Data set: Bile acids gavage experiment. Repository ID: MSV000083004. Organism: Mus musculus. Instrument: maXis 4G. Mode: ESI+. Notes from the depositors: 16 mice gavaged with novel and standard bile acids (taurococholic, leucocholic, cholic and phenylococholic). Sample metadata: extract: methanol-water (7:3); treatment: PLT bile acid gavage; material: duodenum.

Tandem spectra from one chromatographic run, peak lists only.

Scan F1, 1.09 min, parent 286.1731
84.0503 67
84.0852 167
86.1024 117
110.0391 73
115.0902 75
116.0739 110
129.1070 162
136.0157 146
136.0663 87
152.0413 53
152.0614 59
153.0432 999
154.0268 70
154.0461 64
156.0795 43
158.0939 66
175.1174 47
185.1596 47
199.1091 48
215.1400 238
272.1359 43
276.1589 44

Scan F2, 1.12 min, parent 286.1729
84.0509 31
84.0867 49
110.0374 115
110.0780 158
112.0942 52
115.0903 30
124.0539 36
129.0700 30
129.1052 52
130.0893 101
136.0170 55
136.0662 39
152.0568 45
153.0424 999
154.0283 209
175.1250 57
187.1125 37
197.9942 33
212.1138 36
215.1378 51
226.0907 31
258.1472 31

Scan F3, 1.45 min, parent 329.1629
86.1023 202
102.0564 162
110.0760 999
129.1064 155
130.0887 124
136.0789 109
143.1216 252
152.0744 110
166.0617 154
167.0828 116
185.0939 207
186.1291 104
194.0941 234
200.1048 247
201.0870 304
215.1042 144
223.1497 145
239.1116 122
240.1295 109
267.1092 175
290.1577 134
304.1375 125

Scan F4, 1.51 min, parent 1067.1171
86.0997 103
137.0518 38
146.0884 37
146.1199 999
147.1228 94
148.1267 34
196.0639 32
298.1457 51
303.1544 30
437.2626 31
641.3556 31
646.2334 32
846.5214 29
915.7404 29
921.8672 32
921.9901 161
922.0217 164
922.9923 35
924.0083 32
938.6558 38
941.8154 33
1009.3946 33

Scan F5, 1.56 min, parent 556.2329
93.0502 122
110.0755 999
166.0946 102
167.0905 190
186.0903 77
195.0882 952
231.0554 94
244.1295 89
247.1285 110
277.1174 88
288.0768 85
292.1045 130
293.1124 75
301.1111 77
310.1144 136
311.1076 85
352.0880 76
419.1745 80
425.1416 237
461.1969 86
538.2218 127
556.2346 416

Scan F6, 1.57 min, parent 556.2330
110.0746 999
111.0795 68
141.0685 43
167.0945 163
168.0960 49
194.1043 46
195.0891 542
213.1013 57
216.0959 52
228.0974 58
238.1287 50
247.1307 63
248.1144 64
288.0950 42
292.0994 172
310.1111 186
343.2025 50
388.1765 41
425.1443 91
426.1512 67
443.1418 92
556.2384 149

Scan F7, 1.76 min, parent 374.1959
84.0862 285
86.1011 317
102.0591 356
129.1055 651
130.0904 283
136.0648 140
145.0630 347
147.1154 439
159.0781 165
185.1663 643
187.0729 264
209.0923 163
215.1381 126
226.1190 237
227.0663 134
240.1341 121
244.1290 229
245.0772 108
245.1126 104
262.1395 999
274.1022 248
302.0979 102

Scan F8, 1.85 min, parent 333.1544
84.0516 237
84.0869 100
86.1002 436
90.0573 91
110.0701 133
115.0571 216
117.0602 105
120.0825 132
130.0683 999
130.0903 83
131.0724 109
132.0831 820
133.0880 155
142.0663 121
142.1264 78
145.0871 97
155.0835 139
157.0969 81
159.0926 646
160.0930 96
170.0619 630
201.0863 173

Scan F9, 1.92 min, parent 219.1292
83.0637 57
86.1022 104
93.0480 60
95.0653 56
110.0752 999
111.0762 85
156.0787 350
157.0788 44
162.1047 81

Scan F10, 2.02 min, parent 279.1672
84.0515 206
86.1010 183
94.0687 99
102.0607 79
102.0936 82
103.0550 91
110.0742 357
115.0514 114
120.0846 999
129.1044 830
130.0871 156
136.0399 101
139.0863 114
147.0489 97
155.0827 75
156.0773 91
177.1017 227
181.0969 74
187.1095 256
195.1112 73
198.9647 88
200.1369 103

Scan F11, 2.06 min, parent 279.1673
84.0875 50
86.1022 28
103.0586 22
110.0728 67
112.0799 34
120.0843 999
121.0884 86
129.1062 165
130.0878 26
136.0885 25
139.0889 28
156.0791 33
159.0957 22
173.1329 33
177.1031 160
187.1093 267
188.1127 26
200.1346 25
236.9540 20
240.1312 32
244.1686 24

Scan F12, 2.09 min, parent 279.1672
84.0853 176
93.0745 42
110.0750 264
111.0986 39
120.0833 999
121.0860 110
127.0863 54
129.1053 213
130.0658 83
130.1101 48
136.0762 42
144.0836 50
147.1151 57
156.0786 122
177.1042 189
182.1183 62
187.1090 432
195.1138 55
200.1301 85
201.1320 42
240.1318 42
253.1694 48

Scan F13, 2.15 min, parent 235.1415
87.0604 50
93.0496 72
95.0618 79
110.0750 999
111.0783 71
113.1068 48
122.0724 50
129.1019 58
132.0808 47
139.0619 49
152.0620 47
156.0791 318
158.9374 39
168.9742 51
175.1205 40
176.9912 50
187.9236 46
198.9295 163
203.9311 54
208.0726 102
225.0212 39
229.0468 40

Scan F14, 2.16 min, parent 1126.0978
146.0637 42
188.0717 820
189.0750 110
203.0567 22
205.0973 999
206.1024 117
207.1103 32
227.0814 33
922.0102 140
923.0284 39

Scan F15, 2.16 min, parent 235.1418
83.0645 102
84.0843 102
86.0995 172
95.0656 110
96.0230 66
102.0945 53
108.0639 57
110.0758 999
111.0752 75
129.1022 94
131.0511 63
138.0707 95
156.0789 397
156.1044 55
159.0983 58
168.9678 62
186.9378 53
188.9729 55
198.9238 58
217.0931 54
225.0958 125
226.0467 55

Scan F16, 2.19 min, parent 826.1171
136.0697 22
159.0941 34
188.0724 477
189.0746 79
205.0969 255
206.1001 29
227.0785 37
249.0592 29
622.0312 999
623.0354 122
624.0268 30

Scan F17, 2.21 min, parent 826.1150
118.0643 22
127.0833 20
146.0598 24
147.0701 24
159.0918 25
188.0720 706
189.0732 74
205.0960 308
206.0985 71
228.0865 34
228.1323 26
249.0640 24
447.1392 24
580.3502 20
615.6409 28
622.0290 999
623.0258 88
624.0230 39

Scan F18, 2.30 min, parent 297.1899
84.0873 150
110.0749 298
112.0904 53
120.0838 326
121.0855 70
129.1055 100
130.0884 124
136.0390 98
136.0649 999
141.0677 51
156.0791 365
166.0893 191
175.1200 93
183.1528 57
187.1078 144
196.1268 55
204.1350 55
207.1309 53
231.1166 70
235.1143 131
243.1103 62
253.1285 105

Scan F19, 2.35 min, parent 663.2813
102.0577 158
187.1120 449
201.1248 731
205.1179 187
219.1263 160
229.1205 999
230.1200 233
231.0554 344
245.0810 153
283.1646 195
330.1312 266
342.0901 278
344.1413 287
360.0976 461
413.1644 200
417.1637 178
429.2012 162
441.1623 186
459.1710 921
460.1649 183
530.2365 209
558.2463 230

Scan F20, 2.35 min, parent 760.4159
97.0317 131
129.1039 180
147.0782 85
155.0865 120
173.0934 89
226.1166 210
228.1387 89
244.1277 145
260.1973 90
284.1559 88
302.1456 88
355.1583 112
370.2506 90
373.1709 217
388.2461 171
390.1982 137
441.1872 80
499.2787 81
501.2248 138
502.2202 108
517.3099 97
760.4198 999

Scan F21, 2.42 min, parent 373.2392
84.0473 155
84.0879 291
86.1006 486
87.1039 130
101.0746 130
102.0587 214
110.0745 622
113.0745 195
129.1063 573
130.0534 999
130.0882 203
132.1024 143
136.0415 163
141.1043 325
142.0887 149
145.1000 137
147.0788 580
147.1156 155
169.1361 416
181.0618 214
181.1001 157
187.1099 196

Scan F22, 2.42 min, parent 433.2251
84.0493 295
84.0868 269
102.0599 489
110.0761 321
116.0754 174
129.0675 182
129.1055 540
130.0535 184
140.0726 172
141.0678 209
143.1198 215
156.0798 161
173.0923 185
173.1310 193
185.0954 247
191.1043 393
197.1268 470
201.1235 189
203.1005 254
215.1393 999
217.0793 200
231.1135 177

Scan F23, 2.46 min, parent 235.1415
83.0654 38
84.0836 89
95.0666 93
102.0590 30
103.0546 28
110.0754 999
111.0652 37
117.0591 33
120.0852 103
125.0740 35
130.0710 28
130.0863 39
150.0666 33
156.0798 107
164.1197 39
166.0626 45
170.0563 33
175.1228 28
178.1358 154
209.1052 32
209.1451 41
220.1099 33

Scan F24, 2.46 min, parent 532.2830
86.0997 60
129.1064 171
130.0663 79
130.0882 97
147.0802 53
147.1159 128
159.0934 999
160.0962 87
170.0632 55
186.1254 84
187.0899 100
201.1229 53
204.1342 642
205.1362 54
215.1402 79
216.0968 59
227.0822 55
345.1861 83
373.1889 59
390.2116 310
391.2197 83
532.2849 272

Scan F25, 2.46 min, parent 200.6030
83.0684 89
84.0846 85
91.0601 149
93.0507 100
93.0771 37
95.0615 44
103.0583 532
104.0606 78
108.0578 67
110.0755 885
111.0652 76
115.0591 52
120.0843 999
121.0882 198
130.0684 53
136.0576 49
156.0790 340
157.0773 89
175.9695 101
176.9816 190
182.0555 57
194.9983 54

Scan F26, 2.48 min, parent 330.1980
84.0866 127
86.1021 58
98.0653 68
104.0564 65
110.0746 223
116.0762 87
120.0837 86
129.1047 236
143.0866 55
156.0781 82
167.1160 54
173.0919 82
183.1517 95
195.1112 125
199.1068 76
201.1047 82
209.1297 57
217.1185 999
218.1218 109
226.1536 110
278.1878 56
323.2046 57

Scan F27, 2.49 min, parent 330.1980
84.0499 472
84.0860 999
86.1006 189
96.0868 175
98.0638 206
110.0744 860
113.0741 185
115.0921 219
116.0733 199
124.0441 221
126.0575 288
129.1058 679
138.0949 203
152.0744 200
153.1032 254
165.1396 242
167.1189 266
191.1209 193
195.1137 452
198.0750 198
209.1281 157
217.1175 756

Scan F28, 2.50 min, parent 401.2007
86.1013 239
110.0761 470
116.0744 541
129.1056 617
130.0518 215
130.0912 291
155.0830 516
156.0804 455
157.0991 340
157.1375 320
169.0993 209
173.1299 275
185.1643 207
186.0883 281
187.1087 747
195.0784 204
201.0856 295
203.1033 582
215.1021 800
215.1371 221
230.1129 334
244.1271 999

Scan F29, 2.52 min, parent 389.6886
84.0859 265
86.1018 351
102.0596 331
110.0759 802
129.1053 759
132.1042 433
141.0676 265
143.1189 622
157.1352 282
159.0786 418
171.1159 305
173.1298 277
175.1177 284
187.0718 399
187.1091 308
189.1260 335
201.0868 418
203.1039 999
215.1376 590
231.0960 344
243.1328 289
258.1447 256

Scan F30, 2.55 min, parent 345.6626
84.0848 81
91.0596 69
110.0746 166
119.0505 67
120.0819 88
129.1056 253
130.0668 189
136.0785 999
137.0831 87
141.1034 61
147.1152 82
155.0807 69
156.0779 124
159.0905 52
165.0560 88
175.1145 65
185.0943 91
187.0721 88
189.0894 85
195.0765 59
209.0974 59
229.1523 75

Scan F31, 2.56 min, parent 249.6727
83.0665 62
84.0860 70
86.1018 360
110.0749 208
112.0906 78
115.0907 82
116.0758 193
125.0739 42
129.1054 113
130.0991 143
140.0830 170
143.0840 49
153.0678 48
158.0945 254
166.0629 60
175.1199 999
176.1236 98
185.1046 132
195.1162 98
196.1479 43
199.1759 51
213.1247 72

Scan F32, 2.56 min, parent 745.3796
129.0685 16
175.1194 96
244.1665 27
258.1078 60
287.1311 17
317.1396 27
329.1434 57
330.1487 16
342.1380 14
400.2187 16
404.1789 15
414.2355 27
442.2312 15
456.2439 16
472.2426 18
486.2607 15
488.2773 24
501.2254 13
710.3409 13
742.3651 17
743.3697 30
745.3818 999

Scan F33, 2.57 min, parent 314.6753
84.0871 184
86.1027 333
110.0746 266
116.0767 142
129.1052 999
130.0895 148
143.1195 127
147.1143 238
155.0832 140
156.0809 147
157.0996 237
169.1353 358
173.1308 171
175.1210 248
185.0930 170
186.1246 378
204.1330 155
215.1367 242
229.1546 690
247.1098 462
261.1530 130
283.1786 137

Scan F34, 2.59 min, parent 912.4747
168.0697 14
204.0868 11
226.1243 10
237.1357 27
350.2170 26
431.1860 12
463.2249 14
563.2531 28
564.2810 11
565.2620 12
566.2827 20
567.2910 14
599.2352 10
637.3383 33
638.3304 18
665.3525 10
677.3694 11
748.3800 10
766.3622 20
784.3820 17
894.4678 15
912.4803 999

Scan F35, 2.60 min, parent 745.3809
129.1067 127
171.1187 74
187.1100 141
218.0940 91
226.1181 102
227.1033 126
230.1573 84
240.1398 85
243.1334 81
244.1319 213
258.1101 130
259.0986 130
300.1177 112
341.2299 85
344.1494 87
397.2381 73
430.3059 90
448.2236 75
472.2355 143
743.3683 91
743.4276 96
745.3840 999

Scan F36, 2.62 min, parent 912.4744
187.0986 61
203.1028 75
204.0695 52
276.1268 68
295.1547 81
317.1210 50
369.2003 49
445.2232 50
456.2058 53
484.1782 50
498.2582 54
530.2789 77
541.3621 56
580.3061 57
635.2427 52
637.3318 119
647.3115 54
676.3381 75
753.3306 50
760.3688 50
910.4253 66
912.4791 999

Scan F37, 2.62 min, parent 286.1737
84.0883 196
86.1015 448
110.0761 999
112.0905 133
116.0756 210
120.0842 372
124.0899 397
127.0910 515
129.1059 819
141.1037 153
147.1160 213
156.0778 255
157.1102 164
167.0888 146
170.0619 189
175.1205 275
180.0781 196
211.1490 142
227.1063 134
229.1541 250
235.1147 202
244.1669 133

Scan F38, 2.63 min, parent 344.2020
86.1013 948
110.0765 379
129.1065 531
130.0896 297
143.1212 745
147.1156 535
155.0839 288
173.0578 338
173.0931 245
175.1199 430
183.1138 613
183.1495 309
199.1827 764
201.1252 868
218.1526 529
229.1190 999
229.1552 359
244.0934 661
267.1352 287
269.1229 231
289.1902 238
309.1448 323

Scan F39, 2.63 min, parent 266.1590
84.0851 278
86.1020 102
103.0588 93
110.0749 208
112.0819 62
120.0843 305
129.1057 999
130.0687 122
130.1110 77
136.0755 131
139.0899 78
143.1197 177
147.1163 82
156.0783 143
175.1201 70
176.0824 65
184.1100 108
209.0912 202
226.1202 101
235.1150 85
244.1345 70
246.1882 72

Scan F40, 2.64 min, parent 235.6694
84.0858 124
86.1011 220
91.0591 65
103.0583 197
110.0757 239
120.0849 999
121.0885 48
129.1050 130
130.0897 313
132.0833 58
147.1170 231
148.1203 47
156.0826 48
157.1145 70
158.0940 59
170.0612 51
175.0937 46
175.1227 109
183.1490 50
187.1081 64
226.1589 65
227.1356 56

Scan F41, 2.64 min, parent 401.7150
86.1007 350
102.0597 277
110.0750 516
116.0736 228
129.1051 999
136.0773 268
143.0850 277
143.1202 410
156.0790 512
157.0986 367
157.1350 248
170.0950 502
171.1140 315
173.0937 458
187.1093 854
187.1456 414
197.1290 284
201.0865 287
217.1191 714
229.1540 303
243.1349 315
272.1250 280

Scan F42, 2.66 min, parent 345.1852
84.0859 280
86.1030 599
110.0755 999
129.1062 579
143.1220 661
147.1119 254
155.0839 238
157.1111 427
169.1339 332
183.1144 270
201.1240 337
211.1541 301
215.1390 773
221.1019 266
228.1799 616
229.1190 527
244.0931 302
247.1149 452
256.1768 740
257.1783 238
299.2186 809
327.2131 435

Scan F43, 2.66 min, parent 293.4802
84.0869 333
86.1008 388
88.0455 183
102.0578 167
110.0735 620
112.0918 204
120.0842 999
129.1064 662
130.0636 158
130.0902 212
136.0784 500
147.1137 344
156.0795 288
157.1089 170
166.0861 206
171.0802 159
175.1183 315
181.0620 206
181.1021 148
244.1646 173
245.0778 150
253.1683 165

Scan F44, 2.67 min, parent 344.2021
86.1028 193
110.0753 945
120.0852 482
129.1062 999
130.0918 312
136.0787 285
143.1193 297
147.1152 394
156.0791 203
157.1102 258
175.1212 341
180.1031 210
201.1239 300
215.1404 444
221.1054 226
227.1027 206
228.1816 274
229.1147 293
229.1555 375
244.1663 217
247.1136 396
256.1747 251

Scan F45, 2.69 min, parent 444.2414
84.0877 121
86.1014 378
116.0752 712
129.1060 251
136.0780 168
143.1202 226
148.0635 149
157.1003 198
171.0780 117
171.1165 124
171.1509 999
181.0976 125
187.1449 118
197.1251 115
199.1460 439
199.1831 144
200.1435 130
201.1243 293
209.0921 132
215.1389 160
227.1027 902
228.1059 158

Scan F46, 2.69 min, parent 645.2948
110.0772 41
156.0791 121
187.1090 29
207.1255 24
232.1291 25
235.1191 142
236.1196 29
253.1288 914
254.1309 178
255.1343 26
258.1052 26
302.0969 39
343.1924 24
368.1548 49
372.1630 32
415.1792 36
431.1714 37
514.2470 26
642.2506 999
643.2542 638
643.3359 28
643.4014 24

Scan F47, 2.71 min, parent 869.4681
86.1030 65
211.1466 82
217.1170 115
228.1781 61
242.1522 64
244.1685 59
245.1880 170
286.1526 71
325.1804 213
341.1832 67
344.1829 96
357.2110 88
358.2091 123
396.2152 61
502.1919 56
568.3472 172
569.3404 66
626.3077 76
639.3708 94
865.4594 52
867.4691 157
869.4726 999

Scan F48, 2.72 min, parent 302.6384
84.0495 162
84.0867 266
86.1016 497
102.0604 125
103.0595 247
110.0748 719
120.0847 999
127.0914 188
129.1053 962
130.0878 139
136.0795 203
141.1045 201
147.1167 188
156.0777 436
175.1209 185
185.1671 138
187.1105 186
189.1250 210
197.1052 130
199.1828 145
225.0986 173
301.1178 377

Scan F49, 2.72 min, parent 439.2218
110.0751 514
143.1203 520
156.0796 84
162.1039 76
171.1145 244
199.1088 184
215.1388 999
216.1416 131
221.1038 176
227.1027 284
235.1181 94
239.1122 105
249.0979 90
267.1080 339
334.1853 100
352.1959 123
354.1710 356
354.6722 141
356.1432 351
378.1389 143
396.1494 307
424.1458 224

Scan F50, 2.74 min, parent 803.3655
129.1063 381
215.1383 112
226.1195 214
229.1560 94
244.1299 320
337.2000 211
344.1318 95
355.1609 127
365.1909 231
373.1697 216
374.1683 109
422.2177 107
433.1671 161
493.2538 202
494.2545 100
561.2693 112
576.2455 121
587.2866 123
622.2823 129
801.3876 188
801.4427 119
803.3666 999

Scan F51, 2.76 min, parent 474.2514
86.1014 318
110.0750 531
120.0838 999
129.1051 470
130.0524 207
143.1217 176
187.1103 377
195.0864 295
197.1028 181
197.1293 265
198.0822 211
199.1080 184
199.1812 239
201.1238 376
215.1388 413
225.0990 268
229.1198 189
229.1549 225
235.1089 199
242.1487 185
244.0930 199
343.1602 212

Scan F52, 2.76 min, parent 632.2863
86.1022 304
129.1044 470
155.0847 310
159.0790 315
187.0699 296
187.1077 730
201.1240 662
202.0839 372
215.1046 437
215.1403 374
216.1003 297
217.1194 326
229.1186 950
230.0777 310
232.1270 410
243.1335 338
245.0732 350
286.1363 298
288.0812 999
397.1314 298
401.1674 344
403.1074 440

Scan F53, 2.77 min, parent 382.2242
84.0860 172
86.1017 73
110.0752 518
114.0580 83
116.0728 50
120.0831 56
129.1049 859
130.1078 55
136.0800 74
141.1049 214
156.0783 999
169.0982 421
169.1343 353
186.1244 481
197.1273 344
215.1369 68
223.1555 66
251.1494 109
268.1617 81
269.1598 355
310.2094 87
368.2246 48

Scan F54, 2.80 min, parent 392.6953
84.0503 210
86.1021 289
110.0749 400
120.0836 219
129.0689 210
129.1051 485
130.0532 513
136.0809 183
147.1162 178
148.0631 646
166.0638 426
187.0859 186
196.1436 223
197.1301 333
203.1028 594
209.1395 231
214.1551 179
220.1085 407
237.1345 999
240.1335 238
244.1667 247
350.2187 278

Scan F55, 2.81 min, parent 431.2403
84.0863 306
86.1010 744
102.0585 222
110.0741 441
120.0844 449
129.1053 999
130.0872 218
141.1054 334
143.1222 251
147.1158 216
155.0827 347
156.0787 296
157.0984 291
183.1133 429
185.1671 736
187.1104 218
197.1270 233
199.1113 250
201.1205 213
213.0880 217
217.1194 521
229.1539 668

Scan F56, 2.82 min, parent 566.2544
86.1033 63
102.0579 128
110.0730 74
129.1066 92
136.0771 129
156.0775 60
159.0810 55
173.0921 61
185.0948 55
187.0733 53
187.1080 69
201.0880 999
202.0903 102
219.1001 214
245.1118 56
258.1114 130
290.1310 71
347.1543 62
493.2511 78
521.7352 108
563.3126 100
564.3109 80

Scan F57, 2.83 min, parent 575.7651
129.1056 101
147.0785 149
185.1624 112
187.1084 999
188.1097 133
201.1259 102
203.1045 81
213.1273 126
215.1404 91
217.0843 101
217.1192 75
227.1749 75
229.1209 85
243.1354 113
244.1299 191
244.1646 115
245.1156 150
288.1190 166
314.1707 82
330.1671 77
433.1917 128
573.2964 75

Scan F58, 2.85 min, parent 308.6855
84.0872 582
86.1016 370
110.0751 587
120.0845 435
129.1058 833
130.0662 195
130.0888 184
132.1053 304
146.0601 164
147.1140 331
155.1207 228
156.0782 326
159.0928 175
169.1309 164
175.1242 256
183.1468 383
188.0714 999
200.1767 202
201.1330 164
212.1037 167
251.1532 175
253.1675 184

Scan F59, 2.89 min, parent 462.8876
110.0747 461
120.0847 530
129.1036 200
136.0786 173
156.0785 999
169.0984 216
171.1160 232
173.1296 181
174.0880 185
187.1099 265
199.1081 341
202.0825 364
203.1057 185
217.1330 360
221.1117 170
245.1281 208
255.1496 200
284.1214 227
296.1355 260
318.1661 333
405.2033 180
423.2327 187

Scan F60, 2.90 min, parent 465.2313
110.0755 946
120.0851 999
129.1068 331
136.0779 325
141.1052 294
156.0785 828
157.0629 193
169.0988 264
171.1131 244
173.1308 171
174.0898 187
184.0745 207
187.1133 170
199.1083 309
201.1247 273
203.1054 242
217.1349 246
221.1113 196
235.1100 361
296.1331 276
318.1664 302
405.1985 175
